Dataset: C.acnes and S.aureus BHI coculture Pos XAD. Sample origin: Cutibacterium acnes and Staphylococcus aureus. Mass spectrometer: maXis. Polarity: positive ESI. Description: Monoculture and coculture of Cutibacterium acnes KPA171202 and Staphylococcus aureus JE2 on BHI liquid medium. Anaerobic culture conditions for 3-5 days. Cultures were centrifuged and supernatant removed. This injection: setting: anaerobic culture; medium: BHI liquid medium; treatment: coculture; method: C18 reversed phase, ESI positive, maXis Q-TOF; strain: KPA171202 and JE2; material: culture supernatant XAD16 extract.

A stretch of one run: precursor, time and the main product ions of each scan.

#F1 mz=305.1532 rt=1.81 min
Product m/z = 110.070 112.086 115.084 119.049 129.102 136.074 137.076 147.116 157.096 173.128 175.115 185.091 186.094 195.113 201.124 202.118 203.101 209.102 226.133 227.114 228.118 232.138 237.133 244.140 245.140 303.136
Relative = 61 38 40 26 43 204 22 20 25 320 42 163 20 34 75 53 121 146 23 999 108 23 26 764 82 21

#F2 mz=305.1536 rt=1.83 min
Product m/z = 110.070 112.083 113.069 115.085 116.069 120.078 129.101 136.074 137.077 138.066 143.080 143.117 150.056 156.076 173.128 174.129 175.119 184.105 185.090 195.112 201.123 202.114 203.102 209.103 214.128 219.130 226.128 227.113 228.114 229.118 233.114 244.138 245.141 275.151 286.154 292.176
Relative = 44 36 34 28 31 24 36 226 41 39 28 96 33 29 401 59 23 29 79 37 80 55 89 119 30 24 23 999 88 24 25 624 77 39 28 30

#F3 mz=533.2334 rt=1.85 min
Product m/z = 112.087 127.084 129.100 136.075 147.072 155.079 173.120 185.086 187.106 195.073 197.097 209.103 215.143 227.105 244.129 276.099 290.112 308.121 319.138 320.141 331.157 347.129 365.145 366.142 379.163 418.205 461.219 462.197 463.203 464.207 476.210 487.239 489.241 515.221 533.233
Relative = 11 15 16 18 15 16 13 13 28 12 11 11 13 19 13 10 11 27 45 12 10 19 63 17 23 12 20 486 119 17 20 12 13 18 999

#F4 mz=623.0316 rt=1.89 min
Product m/z = 269.937 289.943 290.927 311.947 331.952 333.949 351.958 352.948 353.954 393.968 395.965 413.979 415.972 416.962 455.987 457.981 475.993 477.989 478.983 540.006 541.006 558.015 559.016 623.031
Relative = 47 44 42 38 138 35 92 35 42 198 47 129 136 40 207 66 203 365 48 917 131 287 41 999

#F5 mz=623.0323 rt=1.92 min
Product m/z = 269.936 289.944 290.927 291.934 329.955 331.953 351.958 353.956 354.944 373.961 393.971 395.964 413.977 415.972 455.985 457.985 475.992 477.988 478.992 540.005 541.005 558.017 559.023 623.031
Relative = 47 65 42 49 41 116 64 35 40 41 170 39 173 163 214 54 173 336 61 952 114 317 37 999

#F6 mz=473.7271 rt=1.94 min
Product m/z = 102.053 127.084 129.100 133.060 143.083 143.116 147.077 171.078 171.111 177.086 183.147 186.122 187.072 187.106 195.077 203.106 209.092 215.103 226.116 227.065 234.086 240.145 242.151 244.090 245.111 288.125 288.155 299.169 300.172 301.155 302.095 345.166 388.673 396.187 414.198 471.220
Relative = 114 89 513 121 100 999 144 120 211 459 75 170 130 494 117 75 102 192 113 248 269 77 78 213 105 111 123 309 78 115 180 84 189 76 141 121

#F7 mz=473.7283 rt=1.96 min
Product m/z = 102.056 127.089 129.100 133.059 139.087 143.081 143.116 155.084 159.073 171.072 171.111 177.087 186.120 187.107 188.113 213.088 215.102 226.118 227.065 234.083 244.090 244.132 245.112 288.155 299.172 301.145 302.099 342.152 351.156 379.669 388.677 389.176 396.187 414.197 430.195 471.222
Relative = 89 103 558 108 106 106 999 108 128 186 259 465 250 699 92 105 134 161 160 103 168 133 134 210 521 152 104 104 98 85 180 95 84 187 95 91

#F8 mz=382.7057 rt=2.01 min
Product m/z = 110.071 112.085 116.072 127.085 129.104 155.081 156.074 157.131 158.092 166.057 169.135 171.075 183.150 187.107 192.104 195.081 195.111 197.128 199.104 217.100 221.097 223.103 225.098 227.105 231.123 234.087 242.133 244.127 253.093 254.163 263.110 269.162 283.182 286.154 311.183 339.182
Relative = 385 163 148 165 200 271 164 127 162 147 168 147 162 999 174 194 159 143 179 141 196 121 274 125 484 123 128 204 137 203 152 185 141 118 411 168

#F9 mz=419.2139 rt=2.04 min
Product m/z = 127.085 129.102 143.077 143.116 148.062 152.078 155.081 156.078 169.103 171.073 173.128 175.119 186.087 187.107 188.106 197.101 197.128 199.107 200.104 203.100 211.105 211.136 214.127 215.132 217.079 228.138 231.098 244.129 256.172 260.119 263.107 265.104 320.123 357.182 384.196 385.202
Relative = 148 213 78 97 76 85 188 106 87 196 83 83 94 999 101 240 77 185 88 118 75 75 239 80 146 80 78 248 73 77 310 75 112 114 334 83

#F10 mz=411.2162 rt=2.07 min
Product m/z = 110.069 112.086 127.084 129.099 130.086 136.074 143.082 143.116 147.112 155.083 171.074 173.125 179.968 185.132 187.107 190.962 197.124 197.162 199.115 201.122 207.967 208.973 240.134 244.130 244.166 251.151 262.141 290.979 294.145 301.148 308.988 311.177 338.170 339.169 377.159 409.214
Relative = 190 157 176 578 246 424 177 215 322 432 179 304 154 154 627 410 143 359 143 163 343 209 137 390 215 145 482 160 167 196 231 164 146 140 246 999

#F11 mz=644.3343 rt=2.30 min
Product m/z = 129.101 143.115 158.089 166.056 171.076 175.118 176.121 187.067 187.107 226.114 226.153 244.123 244.163 252.099 269.123 272.121 287.131 300.118 315.199 317.144 330.111 331.119 331.161 344.158 391.138 414.197 440.184 457.204 458.205 459.213 474.226 488.198 489.192 580.311 581.324 644.336
Relative = 32 34 31 24 89 120 20 34 21 29 19 29 135 21 45 24 18 69 21 28 50 20 18 46 37 54 27 315 75 21 77 91 20 57 22 999

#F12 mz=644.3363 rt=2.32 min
Product m/z = 110.070 112.083 129.099 143.081 143.121 158.093 171.075 171.109 175.117 188.102 189.084 226.117 244.130 244.167 263.102 269.121 272.127 300.120 301.124 317.140 326.143 330.111 344.157 391.152 414.198 415.198 432.207 440.182 457.205 458.204 474.231 488.198 545.218 580.298 626.330 644.337
Relative = 28 20 41 35 57 55 73 18 221 21 32 36 29 63 32 30 27 90 30 40 23 34 40 43 57 28 19 45 383 64 43 73 32 36 24 999

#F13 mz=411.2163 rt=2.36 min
Product m/z = 110.072 127.084 129.100 136.074 137.075 139.085 143.080 147.075 155.080 171.076 175.116 187.105 188.109 197.132 211.108 219.133 226.113 228.097 228.132 233.133 244.127 245.131 249.157 268.125 283.186 293.171 294.154 311.181 323.186 325.151 340.213 352.207 357.170 363.177 368.206 369.207
Relative = 49 99 77 54 44 40 44 43 131 92 40 999 58 35 42 40 39 40 99 105 151 94 38 61 40 44 70 192 69 37 123 33 74 63 148 64

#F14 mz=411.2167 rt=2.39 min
Product m/z = 101.069 127.085 129.098 136.075 139.084 155.079 171.073 180.080 187.107 188.109 211.105 228.093 228.131 233.133 237.139 240.136 244.130 245.131 246.133 254.162 268.126 276.145 283.192 294.158 311.185 312.186 323.182 325.149 340.207 357.174 368.203 369.200 380.203 380.237 403.209 409.197
Relative = 37 97 32 43 45 121 56 34 999 61 45 37 139 47 42 31 138 42 41 37 61 31 34 50 140 36 37 44 97 85 234 56 41 38 33 40

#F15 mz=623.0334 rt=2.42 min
Product m/z = 203.099 269.938 287.943 289.943 290.924 331.952 351.958 353.957 373.964 391.971 393.970 413.975 415.974 416.962 455.988 457.981 475.995 476.999 477.989 478.985 540.005 541.010 558.017 623.034
Relative = 50 46 49 82 35 129 77 51 47 42 208 138 131 34 164 77 221 38 388 55 898 122 292 999

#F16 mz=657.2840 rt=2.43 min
Product m/z = 127.045 129.104 143.080 145.054 155.080 159.071 171.074 173.054 187.105 188.110 189.087 190.082 203.101 227.103 236.094 244.129 255.106 268.127 283.104 286.141 300.121 301.113 317.144 357.177 358.179 359.183 366.175 386.212 413.222 414.196 453.173 467.232 471.190 485.232 655.321 657.285
Relative = 23 30 28 22 128 30 73 56 723 70 22 105 39 39 28 272 64 29 39 35 21 67 24 999 191 28 33 25 25 52 24 28 65 23 32 85

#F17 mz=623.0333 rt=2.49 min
Product m/z = 287.947 289.944 290.927 291.937 311.948 329.956 331.953 333.950 351.958 353.956 373.966 393.969 413.978 415.966 416.961 455.985 457.979 475.994 477.988 478.990 494.004 540.007 541.008 558.017 559.017 623.032
Relative = 60 103 54 58 37 47 97 39 124 38 52 257 127 125 40 191 77 217 397 50 37 934 121 312 35 999

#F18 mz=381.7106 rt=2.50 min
Product m/z = 119.046 120.079 128.082 129.064 129.101 130.103 136.074 137.078 146.090 147.044 166.084 169.133 173.130 181.096 195.111 202.082 211.119 215.137 216.141 222.124 231.124 239.114 239.150 240.100 240.133 257.122 258.073 275.101 292.128 343.232 350.181 351.164 367.208
Relative = 95 22 20 31 314 23 999 86 51 111 21 29 33 150 26 35 57 403 41 30 23 72 215 58 241 34 29 42 43 74 36 39 40

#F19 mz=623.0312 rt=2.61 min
Product m/z = 269.935 287.945 289.944 290.925 291.935 311.946 331.954 333.946 349.967 351.958 353.955 393.971 395.963 413.977 415.972 416.962 454.231 455.986 457.984 475.994 477.988 478.983 540.006 541.012 558.017 559.021 623.033
Relative = 36 46 52 49 48 40 114 38 36 67 51 210 38 132 137 42 34 190 57 203 387 36 999 104 312 42 966

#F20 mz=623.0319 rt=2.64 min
Product m/z = 125.992 204.975 245.936 287.950 289.946 290.932 309.951 329.961 331.954 333.948 351.960 353.955 373.960 391.979 393.972 394.975 395.967 411.985 413.977 415.973 455.989 457.982 475.995 477.990 478.987 540.007 541.010 558.017 559.021 623.034
Relative = 58 34 33 53 76 45 39 42 135 42 46 70 48 36 173 36 39 41 132 139 203 79 207 357 42 983 128 310 39 999

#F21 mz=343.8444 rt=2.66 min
Product m/z = 110.070 111.074 115.084 120.078 129.100 130.085 147.112 151.084 153.092 155.091 175.108 181.099 184.108 186.126 195.078 213.085 217.133 221.138 226.155 227.140 231.122 231.151 240.128 244.164 245.127 245.164 248.150 249.136 266.161 268.127 278.159 288.152 296.160 313.188 323.167 341.181
Relative = 999 45 120 196 267 152 278 44 41 90 49 47 42 48 44 71 307 55 125 58 68 40 141 817 88 75 86 75 199 78 59 95 48 66 57 224

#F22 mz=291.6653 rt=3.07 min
Product m/z = 107.047 110.068 111.086 120.079 122.057 129.064 129.100 130.101 136.074 137.079 139.089 167.085 169.132 170.058 175.088 181.131 195.075 195.114 202.086 211.115 212.104 215.138 216.139 222.122 223.111 225.127 226.157 233.125 239.152 240.099 240.133 241.136 247.106 254.149 275.099 289.066
Relative = 98 109 61 71 65 303 812 75 607 75 44 82 131 44 49 60 102 81 114 60 82 979 183 79 58 57 46 68 52 147 999 102 269 221 66 66

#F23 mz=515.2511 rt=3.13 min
Product m/z = 110.069 127.086 129.100 141.102 143.079 147.074 155.080 156.081 169.094 171.072 175.119 181.094 183.149 185.055 186.121 187.115 199.108 205.083 211.143 214.122 215.101 227.101 231.124 237.132 244.129 244.164 250.112 253.165 254.158 270.193 271.194 284.129 295.139 302.134 303.140 313.150
Relative = 222 204 334 80 83 92 313 80 155 77 70 65 124 75 405 75 70 162 530 77 72 66 194 90 248 150 67 110 140 999 284 101 71 947 186 151

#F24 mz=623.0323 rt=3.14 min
Product m/z = 204.973 269.937 287.949 289.944 290.929 291.936 329.956 331.953 333.950 351.959 353.952 373.966 393.970 395.965 413.975 415.971 452.214 455.988 457.986 475.995 477.989 478.985 540.006 541.009 558.015 623.034
Relative = 34 37 34 60 41 48 32 127 50 81 48 35 213 39 130 134 42 190 45 197 375 52 956 124 340 999

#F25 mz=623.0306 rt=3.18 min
Product m/z = 245.937 269.936 287.948 289.941 291.937 329.959 331.956 351.958 373.961 393.971 413.976 415.972 455.985 457.987 475.993 477.989 478.990 540.006 541.005 558.016 623.031
Relative = 44 53 48 53 38 53 99 83 41 254 143 142 179 68 166 412 58 912 131 350 999

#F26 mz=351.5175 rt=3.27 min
Product m/z = 101.070 110.070 116.071 129.101 130.050 136.074 138.129 141.100 147.109 156.078 157.107 158.091 165.056 169.093 175.117 177.105 178.132 185.103 187.108 199.105 203.101 204.102 205.095 223.153 224.158 231.126 239.100 240.132 244.165 249.159 251.149 252.152 256.176 286.144 292.130 344.170
Relative = 93 999 102 369 134 260 117 151 104 109 119 89 111 178 213 84 228 126 119 87 256 91 86 817 101 228 89 185 115 124 407 104 93 93 104 94

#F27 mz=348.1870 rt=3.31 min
Product m/z = 95.059 110.069 112.078 116.067 120.079 122.069 127.083 129.100 130.084 133.038 141.101 147.111 155.080 167.086 169.103 173.126 185.055 187.142 189.088 197.100 201.122 205.097 214.129 215.136 217.133 226.119 230.110 240.135 244.166 245.126 251.152 262.140 263.144 268.130 278.159 311.182
Relative = 706 793 185 199 429 289 186 741 401 295 337 535 223 220 214 725 170 265 173 463 425 193 735 761 318 184 213 236 999 173 164 822 238 215 209 213

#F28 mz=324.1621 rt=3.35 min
Product m/z = 110.070 112.085 115.086 120.080 129.102 157.109 169.086 175.117 178.089 182.044 183.123 183.147 195.075 199.069 200.149 210.089 213.086 227.110 229.153 231.121 244.136 254.125 255.108 269.162 271.150 272.134 273.137 274.138 292.160
Relative = 39 40 24 28 28 22 27 29 45 24 26 81 27 25 94 67 81 40 86 23 24 39 47 21 68 999 138 23 23

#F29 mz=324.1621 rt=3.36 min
Product m/z = 112.085 155.085 157.107 169.084 174.133 178.088 183.123 183.148 199.069 200.150 210.089 213.086 227.112 229.153 244.142 245.147 254.124 255.108 269.161 271.150 272.134 273.137 289.159 292.163
Relative = 41 21 23 25 29 41 43 71 21 71 80 88 28 101 21 24 36 67 41 75 999 132 20 37

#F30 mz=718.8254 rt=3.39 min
Product m/z = 127.085 129.070 143.078 155.082 171.076 188.101 242.111 244.128 268.128 272.123 299.131 300.118 301.121 301.145 414.195 415.146 415.202 416.148 428.174 448.194 462.216 511.248 512.251 533.232 628.267 629.273 645.788 654.796 655.299 655.799 656.301 681.322 682.328 709.825 716.350 718.829
Relative = 83 66 86 101 271 47 65 526 62 116 72 370 74 75 251 266 64 67 132 47 89 231 87 45 135 62 65 999 675 248 70 184 107 47 67 597
